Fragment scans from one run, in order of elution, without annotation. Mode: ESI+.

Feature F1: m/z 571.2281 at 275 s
{85.028, 1},{97.026, 1},{109.027, 2},{115.055, 2}
{117.068, 4},{118.074, 1},{127.040, 1},{131.084, 1}
{147.056, 2},{159.029, 1},{159.118, 21},{160.119, 3}
{177.126, 5},{178.129, 1},{183.113, 1},{201.126, 1}
{219.115, 1},{221.136, 1},{251.119, 1},{305.162, 2}
{306.172, 1},{323.174, 19},{324.181, 3},{325.182, 1}
{485.231, 1},{527.259, 1},{569.297, 1},{571.227, 100}

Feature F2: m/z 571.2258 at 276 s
{115.055, 1},{117.068, 7},{118.073, 1},{122.094, 1}
{127.038, 1},{131.089, 1},{147.050, 2},{149.015, 1}
{159.029, 1},{159.116, 20},{160.121, 3},{177.125, 7}
{189.026, 2},{201.124, 2},{231.131, 1},{242.112, 1}
{305.165, 3},{323.175, 18},{324.180, 7},{368.884, 1}
{388.865, 1},{395.140, 1},{445.496, 1},{498.491, 1}
{513.032, 1},{527.288, 1},{569.294, 13},{571.226, 100}

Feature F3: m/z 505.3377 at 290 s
{145.028, 3},{175.134, 2},{233.132, 3},{249.012, 3}
{249.061, 3},{369.139, 2},{395.113, 2},{404.811, 2}
{457.049, 3},{500.065, 3},{502.043, 3},{505.333, 100}

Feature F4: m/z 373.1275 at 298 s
{151.040, 10},{153.020, 18},{162.056, 7},{167.048, 12}
{183.029, 7},{184.047, 7},{201.052, 7},{211.058, 42}
{239.955, 7},{243.053, 6},{244.073, 8},{257.052, 10}
{299.097, 7},{309.198, 7},{311.053, 9},{313.104, 13}
{315.085, 10},{326.824, 6},{327.046, 7},{327.084, 6}
{329.104, 11},{337.094, 10},{339.083, 13},{342.062, 7}
{343.080, 49},{344.080, 9},{358.100, 8},{373.123, 100}

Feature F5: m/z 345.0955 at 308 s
{150.067, 12},{155.030, 10},{169.019, 9},{176.916, 11}
{177.045, 7},{181.048, 6},{197.007, 6},{250.935, 6}
{287.056, 10},{297.038, 14},{297.061, 9},{301.069, 6}
{303.066, 8},{306.141, 6},{312.013, 5},{313.085, 12}
{314.048, 7},{315.051, 37},{329.059, 13},{330.080, 13}
{343.117, 10},{343.198, 9},{345.099, 100}

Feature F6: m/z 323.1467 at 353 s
{119.088, 7},{207.144, 7},{220.783, 6},{231.176, 4}
{275.050, 6},{281.063, 8},{285.277, 4},{311.063, 7}
{323.147, 100}

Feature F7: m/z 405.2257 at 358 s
{185.028, 6},{193.118, 8},{213.080, 7},{219.042, 10}
{237.151, 8},{239.083, 5},{258.038, 10},{276.990, 8}
{279.786, 4},{283.068, 5},{317.032, 9},{318.028, 9}
{332.006, 4},{332.054, 7},{333.052, 6},{337.130, 6}
{357.048, 15},{358.173, 5},{359.078, 10},{365.062, 5}
{373.090, 7},{375.091, 6},{377.082, 7},{403.053, 4}
{403.152, 8},{405.222, 100}

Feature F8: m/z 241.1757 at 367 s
{81.030, 100},{81.063, 12},{82.034, 28},{99.041, 13}
{102.945, 12},{123.117, 15},{131.000, 13},{139.073, 88}
{140.002, 10},{140.077, 10},{142.057, 47},{153.089, 32}
{159.971, 8},{168.108, 16},{169.049, 24},{183.136, 68}
{185.992, 15},{195.102, 8},{196.998, 13},{198.976, 11}
{203.185, 10},{205.984, 11},{211.134, 39},{224.038, 13}
{233.030, 9},{236.954, 9},{239.007, 10},{241.176, 66}

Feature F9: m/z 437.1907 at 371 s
{193.118, 5},{210.872, 10},{260.816, 6},{294.899, 13}
{340.205, 10},{351.047, 11},{370.054, 5},{372.022, 7}
{421.818, 7},{429.877, 8},{437.196, 100}

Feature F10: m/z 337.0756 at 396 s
{98.066, 4},{137.096, 6},{179.040, 8},{225.046, 4}
{228.040, 8},{255.915, 6},{291.202, 11},{297.083, 9}
{299.000, 6},{300.077, 6},{301.073, 5},{303.055, 7}
{316.018, 10},{335.269, 13},{335.309, 4},{337.075, 100}

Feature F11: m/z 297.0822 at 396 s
{190.999, 27},{194.998, 17},{195.132, 30},{208.994, 27}
{209.015, 20},{215.867, 24},{224.027, 18},{225.040, 36}
{227.044, 22},{246.924, 22},{248.992, 23},{251.960, 14}
{267.000, 77},{268.001, 53},{268.992, 24},{269.947, 26}
{282.045, 14},{283.031, 100},{295.185, 21}

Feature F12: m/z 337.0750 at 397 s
{130.997, 4},{244.217, 5},{278.027, 6},{281.137, 9}
{286.297, 5},{297.085, 6},{300.854, 6},{322.402, 5}
{335.063, 10},{337.074, 100}

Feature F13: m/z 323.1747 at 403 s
{120.084, 4},{124.119, 9},{129.984, 4},{135.118, 8}
{146.103, 12},{151.119, 11},{153.119, 11},{156.925, 7}
{158.929, 13},{161.131, 100},{162.133, 27},{164.969, 10}
{181.036, 13},{192.939, 11},{221.060, 4},{222.104, 10}
{229.129, 8},{234.014, 12},{252.054, 10},{254.783, 5}
{255.180, 7},{267.103, 12},{274.921, 8},{279.242, 8}
{321.237, 14},{323.170, 73}

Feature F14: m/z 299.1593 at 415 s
{95.085, 12},{107.091, 12},{134.016, 11},{177.052, 10}
{177.132, 13},{181.124, 14},{181.197, 7},{207.097, 7}
{226.928, 14},{241.948, 11},{249.220, 6},{250.075, 16}
{255.181, 15},{262.051, 12},{274.270, 8},{275.989, 6}
{277.136, 15},{278.143, 22},{283.172, 11},{292.905, 8}
{294.079, 6},{294.968, 12},{299.158, 100}

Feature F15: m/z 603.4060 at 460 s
{89.055, 21},{117.092, 15},{121.057, 8},{131.070, 16}
{133.083, 23},{133.099, 16},{163.113, 20},{165.087, 23}
{166.093, 15},{175.132, 18},{177.110, 14},{233.162, 11}
{233.192, 35},{234.185, 10},{253.140, 10},{259.207, 22}
{277.215, 73},{279.160, 9},{303.228, 10},{304.238, 9}
{321.243, 17},{322.112, 8},{322.245, 16},{491.288, 10}
{514.758, 10},{583.022, 10},{600.341, 8},{603.403, 100}

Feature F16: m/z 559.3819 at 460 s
{89.057, 20},{119.049, 10},{121.066, 23},{122.063, 11}
{128.063, 7},{133.084, 33},{147.078, 20},{150.100, 7}
{151.064, 11},{159.118, 10},{178.114, 9},{191.137, 8}
{209.135, 9},{233.187, 33},{268.896, 10},{277.216, 20}
{277.239, 8},{293.024, 8},{297.176, 7},{303.232, 14}
{321.248, 12},{351.186, 7},{365.273, 9},{385.165, 8}
{447.257, 37},{448.263, 10},{497.200, 8},{559.389, 100}

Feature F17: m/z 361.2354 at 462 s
{132.990, 2},{133.084, 3},{189.046, 2},{239.153, 3}
{276.952, 2},{284.991, 3},{297.192, 2},{297.967, 2}
{321.178, 3},{321.682, 6},{322.187, 3},{328.981, 2}
{335.111, 2},{339.693, 2},{343.200, 11},{350.185, 2}
{357.198, 2},{359.232, 2},{361.235, 100}

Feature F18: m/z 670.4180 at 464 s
{141.042, 2},{155.069, 3},{167.092, 2},{199.097, 2}
{216.094, 4},{243.117, 6},{246.111, 4},{259.112, 2}
{260.121, 3},{287.144, 2},{319.160, 1},{321.235, 2}
{332.177, 2},{357.237, 2},{391.193, 3},{419.226, 2}
{435.217, 2},{552.293, 2},{553.282, 2},{557.295, 5}
{595.025, 2},{599.352, 2},{611.358, 2},{614.534, 2}
{645.775, 2},{647.096, 2},{667.465, 4},{670.421, 100}

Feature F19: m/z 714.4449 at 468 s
{121.063, 2},{133.090, 2},{199.089, 6},{215.089, 5}
{216.090, 4},{232.082, 4},{246.098, 3},{271.000, 2}
{287.148, 2},{317.152, 3},{318.163, 3},{375.198, 4}
{391.186, 4},{392.216, 3},{404.231, 3},{419.222, 4}
{479.252, 5},{492.206, 2},{511.243, 3},{539.344, 3}
{620.410, 4},{641.356, 10},{642.341, 2},{704.422, 3}
{710.511, 3},{711.493, 10},{712.507, 3},{714.445, 100}

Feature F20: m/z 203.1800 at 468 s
{81.065, 14},{95.079, 9},{133.104, 6},{135.004, 10}
{135.106, 8},{149.014, 10},{157.979, 7},{158.094, 11}
{161.129, 12},{162.132, 9},{167.025, 12},{169.995, 8}
{191.122, 10},{191.992, 7},{194.108, 9},{199.977, 11}
{203.177, 100}

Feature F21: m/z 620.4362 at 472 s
{89.057, 7},{121.063, 4},{131.070, 2},{133.087, 10}
{147.080, 3},{159.113, 1},{163.110, 2},{165.092, 2}
{171.057, 2},{177.112, 3},{191.101, 1},{219.122, 2}
{221.133, 1},{233.189, 23},{234.195, 4},{253.143, 1}
{259.202, 3},{275.231, 2},{277.215, 12},{278.214, 4}
{332.180, 1},{365.265, 1},{421.269, 1},{558.197, 1}
{603.408, 17},{604.412, 8},{605.424, 1},{620.440, 100}

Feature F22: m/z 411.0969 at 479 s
{81.069, 4},{143.004, 5},{145.027, 5},{147.123, 5}
{155.109, 12},{193.003, 4},{225.058, 4},{227.039, 3}
{300.067, 5},{302.065, 3},{307.837, 4},{317.157, 5}
{320.261, 4},{343.221, 3},{368.003, 5},{388.973, 4}
{391.039, 4},{409.237, 19},{411.097, 100}

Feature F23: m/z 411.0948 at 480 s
{89.058, 5},{169.054, 9},{196.884, 4},{226.064, 12}
{229.045, 8},{233.026, 10},{233.062, 6},{235.806, 5}
{251.071, 6},{317.015, 3},{317.225, 7},{318.057, 9}
{323.188, 7},{340.909, 7},{365.140, 6},{409.140, 8}
{409.207, 15},{409.235, 24},{411.093, 100}

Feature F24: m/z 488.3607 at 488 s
{89.058, 31},{121.064, 5},{132.057, 5},{133.085, 21}
{144.097, 4},{148.995, 8},{159.121, 8},{163.116, 4}
{165.089, 19},{175.111, 4},{177.107, 10},{211.127, 5}
{233.187, 27},{234.194, 4},{259.105, 4},{272.157, 9}
{277.219, 30},{321.240, 8},{359.208, 38},{360.215, 16}
{442.252, 6},{458.902, 6},{466.706, 5},{471.330, 100}
{472.332, 10},{485.246, 11},{486.273, 7},{488.360, 65}

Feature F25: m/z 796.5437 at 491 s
{89.058, 9},{112.071, 10},{121.064, 9},{131.082, 7}
{133.084, 12},{140.069, 7},{155.055, 10},{165.097, 7}
{199.082, 10},{234.197, 7},{244.117, 8},{253.146, 12}
{262.113, 11},{267.035, 7},{277.251, 8},{278.218, 11}
{365.133, 7},{387.224, 7},{479.392, 8},{551.334, 6}
{566.651, 6},{729.397, 9},{747.390, 7},{779.499, 7}
{779.531, 11},{780.512, 10},{794.469, 11},{796.548, 100}

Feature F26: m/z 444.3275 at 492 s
{78.041, 8},{89.059, 31},{121.058, 32},{133.078, 7}
{135.071, 11},{147.077, 9},{165.089, 24},{177.108, 11}
{188.097, 12},{191.070, 10},{209.112, 7},{221.142, 9}
{226.954, 15},{229.138, 10},{233.204, 16},{234.190, 8}
{247.205, 11},{277.215, 12},{288.930, 8},{315.177, 59}
{362.862, 8},{418.214, 10},{427.192, 8},{427.306, 100}
{428.316, 18},{435.216, 8},{442.301, 8},{444.325, 63}

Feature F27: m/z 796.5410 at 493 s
{89.056, 12},{89.071, 6},{121.074, 9},{127.035, 4}
{131.047, 4},{131.067, 5},{133.086, 24},{149.094, 6}
{163.110, 4},{165.083, 4},{167.104, 4},{177.128, 8}
{178.116, 5},{203.125, 4},{205.142, 7},{216.089, 4}
{233.189, 33},{234.172, 5},{234.191, 6},{260.202, 4}
{277.209, 15},{278.228, 5},{498.028, 5},{621.759, 5}
{642.224, 5},{779.532, 11},{780.531, 5},{796.546, 100}

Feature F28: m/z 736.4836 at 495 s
{89.060, 28},{121.060, 15},{147.080, 30},{165.091, 17}
{177.127, 7},{192.140, 7},{199.035, 9},{209.104, 12}
{233.188, 26},{236.951, 8},{259.217, 7},{277.064, 7}
{277.156, 11},{277.218, 32},{299.182, 16},{307.186, 19}
{321.260, 8},{397.246, 7},{410.293, 13},{432.023, 9}
{432.863, 11},{535.140, 8},{601.953, 8},{623.323, 8}
{623.364, 9},{669.413, 12},{719.461, 10},{736.487, 100}

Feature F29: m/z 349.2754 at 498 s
{81.068, 2},{109.056, 2},{119.080, 2},{121.062, 2}
{123.078, 8},{133.083, 2},{135.075, 2},{137.066, 3}
{165.090, 2},{179.142, 19},{180.093, 2},{180.140, 3}
{180.167, 2},{208.098, 2},{254.019, 2},{278.028, 2}
{279.202, 3},{295.981, 3},{307.180, 2},{307.211, 2}
{308.093, 2},{321.192, 2},{330.216, 2},{333.270, 2}
{335.257, 2},{340.173, 2},{346.021, 2},{349.274, 100}

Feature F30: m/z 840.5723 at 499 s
{87.040, 14},{89.062, 11},{121.061, 8},{133.085, 24}
{163.011, 9},{177.108, 7},{177.131, 9},{232.089, 11}
{233.188, 19},{277.217, 27},{278.221, 12},{280.859, 6}
{349.241, 7},{353.213, 7},{354.961, 6},{369.199, 10}
{407.277, 6},{411.212, 7},{439.224, 6},{479.248, 7}
{552.836, 7},{564.164, 7},{595.343, 6},{601.126, 6}
{639.439, 7},{708.111, 7},{767.297, 9},{840.571, 100}

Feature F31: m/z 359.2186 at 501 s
{237.036, 7},{315.100, 7},{328.207, 4},{339.149, 8}
{355.085, 8},{359.221, 100}

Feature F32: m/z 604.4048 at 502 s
{87.042, 19},{89.061, 16},{131.072, 6},{133.091, 15}
{147.078, 7},{165.094, 8},{167.102, 7},{177.111, 12}
{205.100, 7},{207.180, 7},{221.125, 7},{233.194, 12}
{234.193, 6},{235.133, 6},{239.148, 7},{243.150, 6}
{259.207, 7},{277.214, 11},{278.207, 6},{356.982, 6}
{480.838, 5},{491.275, 10},{503.857, 6},{537.255, 6}
{550.118, 6},{560.399, 7},{563.119, 5},{604.404, 100}

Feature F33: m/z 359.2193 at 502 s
{81.064, 15},{166.095, 30},{185.947, 30},{239.007, 34}
{250.963, 26},{273.092, 26},{308.873, 15},{334.295, 20}
{349.207, 22},{357.204, 11},{357.692, 23},{359.214, 100}

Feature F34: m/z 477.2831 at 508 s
{121.063, 6},{133.090, 5},{144.075, 6},{163.029, 6}
{165.092, 8},{177.922, 4},{196.089, 6},{206.946, 5}
{210.106, 6},{247.070, 5},{274.974, 4},{279.791, 5}
{338.275, 7},{347.053, 5},{370.794, 5},{375.093, 5}
{388.701, 6},{409.240, 6},{411.731, 11},{430.303, 6}
{438.204, 5},{447.222, 8},{467.283, 7},{473.176, 8}
{474.340, 20},{475.276, 12},{475.356, 7},{477.282, 100}

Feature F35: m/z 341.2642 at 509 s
{121.066, 4},{174.904, 3},{189.041, 2},{205.092, 4}
{210.113, 3},{226.949, 2},{240.228, 2},{243.144, 6}
{246.939, 4},{256.283, 3},{266.958, 2},{271.151, 6}
{272.046, 3},{282.251, 2},{306.137, 4},{320.286, 2}
{321.685, 3},{327.203, 2},{341.266, 100}

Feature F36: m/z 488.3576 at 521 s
{87.037, 7},{89.057, 26},{121.061, 33},{133.086, 42}
{148.979, 6},{149.090, 11},{171.062, 6},{178.113, 9}
{227.125, 5},{233.189, 17},{254.155, 6},{277.212, 28}
{284.883, 6},{294.015, 6},{305.127, 10},{315.157, 6}
{321.223, 6},{359.205, 16},{360.213, 6},{383.256, 7}
{389.332, 5},{442.746, 6},{453.765, 10},{456.773, 9}
{471.329, 98},{472.326, 13},{486.821, 7},{488.361, 100}

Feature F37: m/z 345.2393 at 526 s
{154.077, 7},{163.081, 7},{202.056, 7},{207.049, 11}
{221.882, 9},{280.105, 10},{311.059, 7},{322.186, 10}
{342.247, 7},{343.040, 6},{343.692, 9},{345.238, 100}

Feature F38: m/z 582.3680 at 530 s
{177.118, 3},{180.078, 3},{188.063, 4},{218.081, 4}
{227.125, 3},{262.098, 3},{288.071, 3},{303.136, 6}
{387.201, 4},{447.217, 13},{459.227, 4},{470.225, 4}
{473.795, 3},{484.933, 5},{485.200, 4},{489.275, 4}
{505.228, 3},{506.241, 4},{507.220, 4},{535.053, 4}
{535.273, 31},{535.325, 4},{536.268, 21},{537.280, 4}
{579.268, 7},{580.244, 3},{580.281, 3},{582.370, 100}

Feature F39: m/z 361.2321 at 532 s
{133.085, 3},{170.961, 3},{177.032, 4},{177.111, 6}
{197.997, 5},{226.948, 2},{232.104, 4},{239.230, 4}
{241.888, 2},{272.155, 8},{276.167, 4},{276.967, 4}
{286.909, 3},{288.881, 3},{293.949, 6},{296.006, 5}
{297.108, 5},{301.217, 2},{302.864, 3},{304.059, 4}
{321.176, 6},{334.011, 4},{341.209, 7},{359.212, 24}
{359.294, 3},{361.231, 100}

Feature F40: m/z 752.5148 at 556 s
{89.027, 5},{89.057, 25},{133.086, 33},{147.078, 7}
{150.064, 8},{155.063, 5},{163.111, 9},{177.115, 11}
{183.101, 6},{191.110, 6},{219.122, 5},{229.065, 5}
{233.191, 32},{259.219, 7},{277.215, 29},{322.247, 6}
{331.161, 5},{376.861, 6},{404.234, 7},{415.262, 6}
{419.216, 6},{428.026, 5},{593.957, 6},{620.770, 5}
{623.371, 8},{708.663, 6},{735.479, 10},{752.523, 100}

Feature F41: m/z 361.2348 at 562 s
{149.025, 7},{177.054, 8},{275.159, 6},{325.110, 9}
{332.868, 7},{361.238, 100}

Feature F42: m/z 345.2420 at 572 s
{80.948, 6},{89.058, 10},{93.067, 6},{121.063, 3}
{133.084, 4},{177.109, 6},{179.143, 6},{191.178, 5}
{193.161, 8},{198.971, 5},{199.145, 3},{215.047, 4}
{218.048, 5},{245.162, 6},{251.093, 3},{256.180, 3}
{271.146, 4},{277.096, 4},{302.166, 8},{315.180, 4}
{327.200, 8},{343.196, 17},{343.694, 14},{345.240, 100}

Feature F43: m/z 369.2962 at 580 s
{288.962, 9},{369.299, 100}

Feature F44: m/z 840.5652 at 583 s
{87.042, 38},{89.058, 58},{114.061, 9},{133.083, 26}
{150.065, 14},{163.104, 7},{175.096, 7},{177.115, 22}
{178.114, 7},{221.142, 11},{231.096, 9},{233.188, 42}
{237.032, 10},{259.200, 14},{259.221, 13},{260.200, 11}
{277.208, 33},{279.222, 8},{304.937, 7},{322.245, 8}
{359.202, 9},{371.230, 8},{463.238, 10},{611.324, 7}
{773.455, 7},{823.534, 8},{824.572, 8},{840.558, 100}

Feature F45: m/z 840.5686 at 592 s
{88.041, 12},{89.057, 23},{123.072, 13},{131.069, 9}
{133.079, 20},{133.099, 9},{147.082, 12},{150.066, 9}
{165.087, 21},{167.095, 11},{191.103, 9},{205.122, 10}
{233.190, 10},{246.104, 10},{277.216, 24},{288.057, 10}
{386.229, 14},{418.042, 10},{487.785, 11},{509.217, 14}
{591.352, 9},{708.832, 11},{727.324, 12},{746.646, 9}
{773.404, 19},{823.431, 15},{823.546, 20},{840.576, 100}

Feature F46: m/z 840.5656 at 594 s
{87.036, 6},{89.058, 29},{121.060, 6},{131.070, 7}
{133.085, 17},{147.018, 6},{147.083, 21},{165.092, 16}
{177.111, 7},{209.110, 10},{211.149, 10},{233.186, 28}
{243.116, 10},{247.185, 7},{259.138, 6},{301.083, 6}
{321.249, 9},{347.169, 7},{349.199, 7},{361.154, 9}
{419.847, 6},{523.259, 7},{577.512, 9},{612.320, 8}
{616.819, 7},{711.427, 9},{817.088, 8},{840.572, 100}

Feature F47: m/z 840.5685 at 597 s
{89.061, 7},{89.066, 10},{119.083, 7},{122.100, 10}
{127.046, 6},{131.068, 7},{133.085, 25},{150.066, 8}
{165.097, 9},{167.106, 7},{175.088, 8},{177.114, 7}
{210.117, 5},{215.111, 9},{222.133, 9},{233.185, 28}
{277.218, 21},{279.219, 7},{321.288, 11},{327.204, 7}
{379.993, 6},{493.021, 7},{505.225, 7},{674.413, 9}
{689.219, 11},{823.533, 7},{825.550, 10},{840.563, 100}

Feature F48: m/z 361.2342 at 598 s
{212.981, 7},{228.062, 9},{281.105, 11},{287.109, 6}
{290.941, 8},{318.114, 9},{324.135, 8},{361.232, 100}

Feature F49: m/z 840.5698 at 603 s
{89.057, 17},{113.125, 6},{121.066, 5},{131.069, 10}
{156.093, 7},{163.074, 6},{165.089, 10},{175.095, 5}
{183.099, 8},{191.108, 8},{209.023, 6},{233.183, 7}
{235.202, 5},{251.077, 5},{259.186, 8},{259.203, 10}
{278.223, 6},{387.826, 6},{463.254, 7},{527.291, 5}
{529.309, 8},{531.348, 8},{552.320, 6},{823.518, 12}
{824.530, 6},{825.072, 6},{837.595, 9},{840.567, 100}

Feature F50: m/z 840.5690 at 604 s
{89.058, 8},{107.083, 6},{117.092, 10},{119.084, 9}
{133.088, 21},{147.062, 8},{147.079, 7},{147.097, 7}
{163.110, 7},{175.110, 6},{177.111, 20},{221.137, 6}
{231.169, 6},{232.176, 8},{233.190, 44},{243.117, 6}
{259.221, 11},{277.165, 6},{278.215, 6},{322.870, 6}
{370.813, 9},{370.863, 7},{541.381, 6},{623.029, 6}
{703.356, 8},{823.542, 18},{838.533, 7},{840.569, 100}

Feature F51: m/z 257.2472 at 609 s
{81.070, 20},{85.100, 6},{89.047, 13},{100.081, 7}
{101.059, 9},{103.070, 17},{109.102, 8},{131.002, 9}
{133.970, 6},{139.974, 8},{149.062, 7},{193.156, 6}
{233.022, 7},{234.054, 9},{235.028, 7},{239.123, 10}
{239.143, 11},{239.238, 8},{257.249, 100}

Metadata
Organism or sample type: Citrus sinensis
Mass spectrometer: maXis 4G
Study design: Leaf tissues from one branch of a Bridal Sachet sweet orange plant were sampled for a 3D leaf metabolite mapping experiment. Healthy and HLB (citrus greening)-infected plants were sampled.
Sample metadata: material: leaf; extract: ethanol (100%)
Data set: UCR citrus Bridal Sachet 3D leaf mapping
